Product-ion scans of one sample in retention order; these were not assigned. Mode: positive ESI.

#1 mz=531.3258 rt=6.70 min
113.058   80
139.036   57
158.957   47
184.068   57
185.063   53
213.159   51
235.053   80
236.921   61
242.926   35
296.926   40
302.930   69
309.162   57
325.332   48
336.884   47
339.061   55
352.109   55
362.283   37
367.228   72
377.911   48
381.918   41
389.878   68
399.246   68
429.145   60
438.176   47
439.305   61
444.040   67
445.169   47
461.850   33
463.292   59
469.154   49
473.265   80
475.238   73
482.380   65
486.300   51
517.348   67
528.283   100

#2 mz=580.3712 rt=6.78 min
104.106   4
107.967   5
158.962   4
167.065   4
184.073   100
185.079   10
186.075   6
193.050   5
193.081   5
193.114   5
205.118   4
209.070   4
237.062   4
245.073   4
265.115   5
269.191   4
270.314   5
272.916   5
288.918   9
291.234   4
300.145   6
301.138   36
302.153   5
305.127   5
305.242   5
308.264   5
311.213   4
316.934   5
335.137   4
366.078   6
393.147   7
435.145   4
449.189   5
454.163   7
478.346   6
577.420   4

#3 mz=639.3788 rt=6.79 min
107.973   26
168.961   28
184.072   100
236.931   24
253.144   28
256.177   31
261.151   41
262.923   62
263.158   33
286.189   26
306.927   26
311.083   35
311.154   43
311.217   25
323.136   36
361.162   40
362.235   36
380.846   23
383.153   45
409.867   32
416.168   36
421.291   35
439.840   32
461.239   30
476.277   28
479.309   24
479.344   31
537.099   35
565.834   25
577.386   31
579.282   24
606.396   35
607.250   30
621.381   27
637.348   36
637.428   28

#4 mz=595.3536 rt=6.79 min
149.018   33
158.060   42
168.937   28
171.029   43
184.073   100
194.821   26
219.063   43
241.904   36
249.119   48
251.121   55
270.135   30
270.305   50
288.926   41
301.144   40
301.187   37
311.220   41
324.895   32
326.889   40
334.908   48
350.893   52
352.838   33
373.164   33
398.135   66
399.880   34
412.017   31
426.125   53
434.879   44
442.269   38
504.310   48
507.281   30
517.376   42
531.188   34
552.367   37
552.768   47
593.341   56
593.464   31

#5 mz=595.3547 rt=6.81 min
104.106   42
125.061   27
137.130   37
164.918   35
171.063   34
184.072   100
204.919   34
207.127   32
230.934   39
236.159   26
236.925   28
238.966   32
249.144   35
262.919   45
288.919   31
294.323   28
301.135   25
304.905   25
305.165   26
317.115   35
345.168   34
365.145   23
371.152   26
373.895   27
374.295   37
388.261   28
392.891   25
396.207   24
405.851   30
409.786   32
411.339   28
420.213   28
429.822   26
433.229   33
498.836   38
548.146   36

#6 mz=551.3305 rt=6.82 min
146.980   67
179.070   57
184.076   59
185.085   59
219.134   59
220.937   69
237.145   60
239.083   55
262.919   100
263.103   55
270.318   54
271.322   53
284.911   46
292.193   71
301.142   48
310.133   41
311.217   89
318.207   47
319.227   55
321.193   46
335.687   89
341.091   39
356.695   57
362.272   37
375.239   46
384.892   53
404.369   69
433.188   52
447.301   60
448.299   59
462.261   43
487.377   70
489.297   71
505.311   43
517.367   56
539.204   63

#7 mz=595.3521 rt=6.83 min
86.096   39
107.968   38
122.920   33
158.967   38
184.070   100
192.081   39
195.002   34
226.944   33
237.108   37
251.184   26
262.925   31
288.915   33
292.897   42
301.132   33
304.904   51
306.219   31
307.167   38
319.224   20
321.856   17
322.099   20
335.173   25
339.295   38
341.204   20
360.229   30
365.274   33
377.277   18
392.894   31
417.216   30
478.798   32
479.365   27
504.085   33
527.067   24
557.339   23
592.281   20
592.373   22
593.273   32

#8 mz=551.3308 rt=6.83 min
107.966   49
113.054   65
137.095   77
158.085   45
162.855   36
177.080   30
184.069   71
185.098   64
214.113   69
243.134   53
255.120   68
263.122   39
263.171   27
271.314   56
273.913   30
277.114   22
283.227   64
289.179   68
290.185   60
292.992   86
293.132   48
299.146   57
331.895   64
334.248   44
390.283   62
451.236   51
452.285   47
460.845   53
496.389   52
502.304   70
519.823   100
549.320   48
549.369   71

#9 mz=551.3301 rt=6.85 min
118.088   65
158.960   65
193.094   58
200.963   82
220.931   55
233.119   67
237.114   100
289.182   56
331.223   97
345.137   62
349.268   55
351.892   55
368.254   55
377.268   54
379.107   50
387.202   68
406.849   68
407.263   63
408.851   50
410.865   53
412.145   54
415.250   64
419.189   69
429.231   62
432.830   47
449.276   72
452.293   62
459.794   55
478.719   86
490.024   60
492.326   63
493.276   81
505.833   51
531.705   90
549.328   67
549.373   82

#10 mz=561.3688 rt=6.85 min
107.970   69
158.964   68
191.146   59
194.935   85
220.934   54
237.141   49
246.078   51
288.921   52
295.118   79
298.890   62
301.214   100
312.896   49
324.887   68
341.211   49
345.104   45
347.189   61
349.231   46
350.892   48
358.859   56
371.151   46
377.156   44
400.352   80
400.854   59
405.309   75
415.298   65
439.092   69
443.243   73
461.268   55
463.086   92
468.946   49
473.335   56
475.368   49
482.808   49
510.170   72
543.318   70
554.682   46

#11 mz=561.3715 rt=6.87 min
158.965   88
158.987   49
161.059   57
165.100   87
205.046   64
209.079   53
217.948   67
225.116   54
226.953   100
252.061   70
276.121   47
288.912   46
289.149   41
293.169   57
295.146   72
326.964   64
329.159   91
353.253   59
356.856   45
369.088   57
389.233   53
392.204   36
445.379   63
459.347   64
464.355   39
472.371   70
472.790   37
477.267   62
479.299   43
501.296   62
502.304   53
503.321   51
505.310   53
530.339   53
553.961   36
555.208   29

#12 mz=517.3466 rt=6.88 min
99.038   100
158.962   49
163.068   55
175.956   35
197.050   59
203.065   77
215.104   42
257.107   51
259.041   53
265.954   55
277.989   59
289.145   65
292.301   45
298.000   71
312.175   37
313.929   47
317.128   65
332.221   47
334.885   47
336.873   50
349.213   47
421.193   33
433.187   64
433.324   40
434.829   32
448.320   58
449.319   47
453.289   64
459.309   40
461.251   53
463.237   71
511.156   36

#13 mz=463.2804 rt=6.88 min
125.025   72
153.090   77
194.932   53
199.091   73
208.136   97
210.099   69
214.911   67
229.858   66
230.006   80
252.087   48
255.063   78
259.904   47
265.179   92
270.318   37
293.067   59
298.943   63
315.189   67
329.990   48
347.174   80
348.879   36
375.234   50
377.157   69
385.266   72
389.159   58
394.220   64
402.250   83
403.241   100
405.262   50
417.309   48
421.180   42
446.266   64
447.300   59
454.294   83

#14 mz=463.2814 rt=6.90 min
110.123   79
124.050   62
130.994   77
147.116   86
156.077   89
166.063   68
171.083   92
184.068   48
186.088   68
188.925   98
215.090   58
219.101   85
221.017   100
228.112   73
232.934   58
249.150   55
253.070   61
258.984   62
259.041   77
289.149   91
312.900   94
321.071   50
337.147   62
337.176   79
349.098   41
361.201   39
363.796   76
375.238   47
395.177   58
395.213   82
401.170   74
405.174   45
418.184   30
446.177   35
460.376   27
461.316   56

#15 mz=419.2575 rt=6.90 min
155.062   70
178.014   98
180.115   84
187.031   80
204.047   74
208.883   80
212.944   61
259.086   51
263.193   51
269.203   97
289.162   74
292.039   100
293.149   36
299.170   79
303.148   64
322.892   64
333.161   67
337.092   61
339.893   67
356.143   75
362.279   49
373.294   52
413.804   41
414.979   56
417.252   36

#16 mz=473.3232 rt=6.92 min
117.071   97
123.119   94
133.068   72
171.101   78
173.007   91
189.130   75
191.006   100
199.091   69
200.056   54
200.946   58
201.070   48
207.092   73
235.105   58
245.046   82
245.114   52
271.078   82
273.011   25
283.062   73
292.897   81
302.892   58
330.192   52
360.890   60
397.082   66
405.153   48
409.226   34
410.204   42
413.338   48
464.316   42
471.268   67
471.326   55

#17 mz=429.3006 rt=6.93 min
98.062   9
107.968   7
109.105   13
149.035   12
158.967   10
162.921   14
163.144   8
187.115   10
188.916   7
205.115   10
222.900   9
226.938   9
230.015   8
246.909   12
261.131   13
283.176   5
311.288   100
311.339   12
312.291   30
313.294   7
320.223   9
326.327   6
327.176   8
331.217   7
427.325   7

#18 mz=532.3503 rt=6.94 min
104.108   16
107.962   6
118.095   8
140.988   6
146.984   7
149.064   8
153.049   5
157.101   7
159.113   6
192.942   8
200.958   6
221.112   5
251.140   8
257.117   6
262.919   6
278.899   6
289.176   6
319.042   6
321.688   9
322.238   5
331.235   9
345.193   7
361.053   6
401.230   6
403.245   6
424.766   5
425.242   6
443.353   5
455.308   5
460.980   6
473.301   100
474.302   39
475.299   7
482.411   6
513.309   6
525.059   7

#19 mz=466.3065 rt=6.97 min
125.019   11
133.105   12
158.080   10
181.115   9
194.934   13
199.035   11
200.202   10
213.162   11
215.931   11
221.046   11
225.050   9
240.210   12
249.044   14
251.717   9
262.932   18
294.315   100
295.312   32
305.123   10
310.073   13
312.316   13
312.341   10
313.336   14
315.129   13
328.221   13
332.794   9
351.146   9
358.238   10
385.200   14
388.280   11
392.007   11
392.306   11
397.344   10
402.235   9
431.317   11
450.332   10
463.314   10

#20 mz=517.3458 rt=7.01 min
123.037   62
137.067   92
158.972   100
166.933   77
170.987   59
174.952   85
183.046   48
196.112   65
208.090   41
208.136   70
227.956   64
237.041   32
290.151   71
292.230   51
293.169   50
312.851   76
315.260   76
318.889   39
325.106   82
338.852   55
361.227   51
381.980   39
387.257   80
399.283   64
442.909   39
474.315   65
475.312   73
502.554   48
505.346   47
512.913   68
513.296   29
514.293   51
515.286   86

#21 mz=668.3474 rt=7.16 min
125.056   12
125.132   15
155.014   15
155.101   10
156.012   13
163.088   12
168.965   10
169.027   13
184.072   70
185.073   15
212.087   12
216.193   12
217.103   12
226.947   10
231.096   12
262.931   12
266.135   13
288.934   16
340.145   13
341.305   13
382.169   14
384.090   14
385.171   11
413.843   13
447.867   15
451.262   10
452.268   11
462.837   12
481.347   12
483.364   100
484.369   12
492.294   10
496.777   10
516.685   11
666.470   14
666.530   10

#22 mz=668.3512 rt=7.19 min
125.018   15
125.054   18
154.948   14
179.098   20
184.074   100
185.072   30
191.114   18
199.095   20
219.101   19
226.953   13
243.941   12
264.936   16
327.925   19
363.139   17
392.885   13
402.881   18
405.181   15
407.315   16
421.268   16
428.251   13
451.258   29
452.268   14
483.368   42
484.368   14
485.400   17
536.161   13
539.785   13
562.759   13
609.403   19
613.349   17
615.851   14
647.961   14
664.448   15
665.510   13
666.435   15
666.491   14

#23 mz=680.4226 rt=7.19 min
125.007   8
158.962   6
184.072   100
197.972   8
200.949   7
203.008   7
209.075   7
216.920   8
221.105   7
223.125   10
225.080   7
242.926   7
267.075   7
307.265   6
343.930   6
351.153   8
354.893   8
382.871   7
385.178   8
393.264   6
401.226   8
449.280   10
458.000   6
463.228   6
474.861   7
509.196   7
518.879   10
548.750   8
576.314   9
581.418   7
585.418   7
646.786   6
657.739   7
660.279   8
678.304   7
678.406   11

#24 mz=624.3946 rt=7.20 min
137.100   8
144.063   6
158.959   6
184.073   100
185.074   13
200.949   7
206.048   6
216.941   4
252.128   5
269.099   8
293.244   7
304.925   6
308.904   5
319.191   4
323.136   7
364.864   6
375.254   6
395.248   7
421.164   9
421.266   8
428.214   7
451.275   9
462.864   8
482.363   6
488.832   6
492.376   5
498.342   5
561.364   7
575.336   8
605.441   5
621.232   6
621.434   5
622.036   9
622.359   6
622.417   6
622.457   4

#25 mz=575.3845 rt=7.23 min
118.083   89
150.994   53
184.073   60
220.937   100
249.159   66
264.926   44
265.218   71
269.059   60
288.921   75
289.168   56
293.182   66
304.897   53
304.932   60
309.193   59
311.254   84
323.070   78
327.284   74
343.225   53
346.851   60
350.240   60
369.324   71
385.176   93
402.274   74
429.322   59
430.341   74
448.403   63
472.383   56
490.315   82
505.372   68
515.308   59
526.751   47
527.331   51
560.146   49
573.333   74
573.374   41
573.451   59

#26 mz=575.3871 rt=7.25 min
163.075   90
216.123   68
220.939   59
221.110   82
223.083   75
267.152   59
275.188   47
288.924   76
289.147   88
294.160   79
300.912   49
301.140   78
304.913   79
305.149   44
311.127   44
323.062   46
359.918   72
361.224   53
364.124   63
392.927   57
396.394   56
396.850   62
405.251   72
407.245   63
419.265   54
422.858   65
423.694   74
431.277   100
431.323   49
447.904   75
459.229   51
482.867   49
510.420   79
515.328   59
535.362   65
573.358   46

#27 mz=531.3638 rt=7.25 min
101.015   58
135.007   63
158.956   58
174.954   74
185.013   76
195.031   60
211.128   68
214.913   65
224.151   100
262.917   65
266.183   71
266.947   35
296.928   81
307.131   78
311.053   58
312.304   63
324.889   46
331.889   71
335.860   54
344.881   49
349.185   60
353.183   44
359.223   71
366.883   49
392.876   35
427.306   40
453.341   44
473.290   32
473.363   67
481.818   47
491.292   81
492.377   65
529.122   53
529.319   69
529.466   47

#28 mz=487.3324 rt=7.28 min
125.062   75
158.965   79
187.144   96
215.004   62
217.007   24
264.938   79
272.776   69
285.241   54
305.111   34
335.029   100
341.699   55
359.200   62
379.799   56
385.205   55
388.097   55
424.858   37
425.223   61
427.236   52
454.147   59
457.244   61
480.962   61
484.434   69
485.253   55
485.315   54

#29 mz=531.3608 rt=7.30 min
139.038   77
158.974   86
167.071   61
220.963   52
231.953   49
244.973   49
254.153   71
259.944   71
262.924   62
267.116   70
272.918   64
289.960   51
292.892   42
303.199   59
305.912   43
309.119   100
324.900   49
327.160   35
331.165   49
348.996   54
373.131   51
393.180   57
400.013   32
400.204   68
431.306   72
466.706   94
470.342   77
471.309   80
473.312   72
473.481   26
479.223   41
486.180   35
506.364   48
526.334   42

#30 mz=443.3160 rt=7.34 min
97.104   45
105.068   45
109.104   42
120.081   42
123.123   70
129.941   41
137.130   42
159.115   43
163.123   47
163.149   42
169.009   42
173.093   43
173.124   56
175.110   93
177.130   53
187.156   51
203.019   41
203.067   47
205.819   41
211.117   54
211.144   55
232.927   41
245.223   45
246.153   51
251.180   45
253.029   44
254.125   47
262.133   50
263.186   41
271.208   51
275.248   48
293.168   50
312.301   46
368.300   48
383.307   100
387.127   56

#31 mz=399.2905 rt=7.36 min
93.072   82
107.085   78
109.106   100
113.098   99
123.119   96
125.003   94
125.063   66
126.832   40
129.054   84
134.999   94
137.097   73
161.026   59
163.175   68
165.169   29
184.071   53
203.902   75
204.062   75
204.910   59
210.133   51
210.153   69
211.054   78
211.138   60
217.103   60
219.130   78
227.172   51
229.072   84
261.913   84
262.922   49
263.129   84
266.903   50
266.939   51
397.225   59

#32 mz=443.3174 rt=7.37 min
97.106   83
105.036   94
107.083   83
111.038   87
111.080   99
125.059   86
137.104   99
147.115   67
153.090   75
158.115   100
158.957   81
169.048   72
177.131   80
184.065   65
186.104   49
186.138   75
190.133   58
191.105   80
211.135   77
215.124   78
223.033   74
225.035   55
226.943   80
238.050   67
243.174   64
254.932   65
266.880   59
270.187   80
287.196   81
303.242   74
317.192   51
329.202   87
379.328   70
418.302   59
423.176   59
425.348   52

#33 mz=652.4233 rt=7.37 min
118.097   12
123.037   9
125.003   12
158.962   14
171.065   9
172.981   14
179.072   15
184.073   100
185.075   13
234.952   11
261.031   12
262.918   9
320.967   11
323.067   12
334.881   13
360.872   12
362.234   14
387.347   10
404.225   10
408.220   11
442.306   10
462.329   9
467.371   10
470.288   12
501.292   14
518.412   15
520.372   11
548.182   17
559.191   11
583.840   9
617.398   11
623.336   13
634.401   10
649.388   11
649.432   11
650.401   9

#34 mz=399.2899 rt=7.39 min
136.934   89
157.098   80
176.041   79
184.074   77
189.012   92
203.091   51
206.930   85
226.959   77
246.069   92
255.152   84
258.885   61
271.153   66
280.904   100
285.106   56
293.084   70
299.180   31
307.157   49
381.207   54

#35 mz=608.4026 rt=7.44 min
99.923   14
108.051   11
113.060   13
119.087   14
124.996   12
128.947   13
129.989   9
184.072   100
185.080   29
193.083   13
200.906   9
200.950   10
233.064   12
237.107   11
263.144   11
280.086   13
281.173   9
285.145   13
330.912   10
331.082   12
346.903   9
353.907   12
380.274   13
380.829   9
384.957   15
411.147   10
431.320   12
465.509   9
465.878   10
467.361   13
474.873   10
509.294   13
509.334   11
535.327   9
535.368   13
606.378   12

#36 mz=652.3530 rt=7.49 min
140.143   26
152.090   26
165.089   21
169.046   32
184.073   100
196.098   18
198.973   27
201.107   39
226.954   40
276.081   29
288.932   27
294.940   18
340.895   23
341.307   22
362.086   22
366.896   21
367.102   19
371.937   23
374.286   22
399.202   20
424.872   25
459.368   19
464.329   26
467.367   82
468.370   26
470.395   23
474.301   21
504.366   28
515.331   22
524.365   19
533.841   25
550.331   20
561.400   24
583.916   20
617.377   27
649.391   23

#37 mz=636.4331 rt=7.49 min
137.023   14
147.006   21
155.104   14
158.959   20
184.073   100
200.957   20
207.100   11
226.951   54
227.949   18
247.031   15
280.050   20
296.024   17
296.936   16
311.247   14
335.245   12
336.916   17
341.958   18
352.280   14
362.915   14
386.904   14
398.896   14
412.250   12
437.363   10
451.324   11
454.823   14
461.067   11
470.296   13
483.224   13
553.768   14
557.235   13
568.249   14
570.329   12
607.395   14
634.415   15
634.495   12
636.442   19

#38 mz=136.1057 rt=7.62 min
67.079   12
94.065   13
106.068   12
108.082   9
117.056   14
118.064   12
120.081   39
121.088   100
122.094   27
134.100   34

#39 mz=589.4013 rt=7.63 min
158.961   82
159.114   78
160.806   29
182.088   80
201.053   35
201.115   75
220.927   69
232.017   65
237.076   78
260.921   75
268.850   69
273.152   98
295.042   86
320.268   97
327.042   80
333.084   69
347.229   88
375.295   37
383.018   69
383.349   48
387.150   62
404.920   71
411.361   89
428.316   37
453.194   45
463.432   35
465.332   29
492.193   66
513.344   43
519.322   31
523.316   35
524.227   31
529.338   100
544.979   72
547.314   51
587.383   82

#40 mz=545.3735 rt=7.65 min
129.989   82
158.967   100
174.079   62
193.083   55
194.943   62
205.080   45
237.086   62
242.092   59
247.109   80
249.115   37
261.143   65
268.139   59
271.087   52
274.941   35
307.334   43
316.175   49
323.099   50
332.013   24
337.004   46
409.193   43
420.187   24
421.907   57
431.311   70
456.841   26
465.891   46
485.396   57
486.356   40
501.304   30
503.088   35
527.180   37
529.307   65
538.966   28
541.667   34
542.571   62
542.715   51
543.118   57

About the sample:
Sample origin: Acropora yongei
Mass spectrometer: maXis
Study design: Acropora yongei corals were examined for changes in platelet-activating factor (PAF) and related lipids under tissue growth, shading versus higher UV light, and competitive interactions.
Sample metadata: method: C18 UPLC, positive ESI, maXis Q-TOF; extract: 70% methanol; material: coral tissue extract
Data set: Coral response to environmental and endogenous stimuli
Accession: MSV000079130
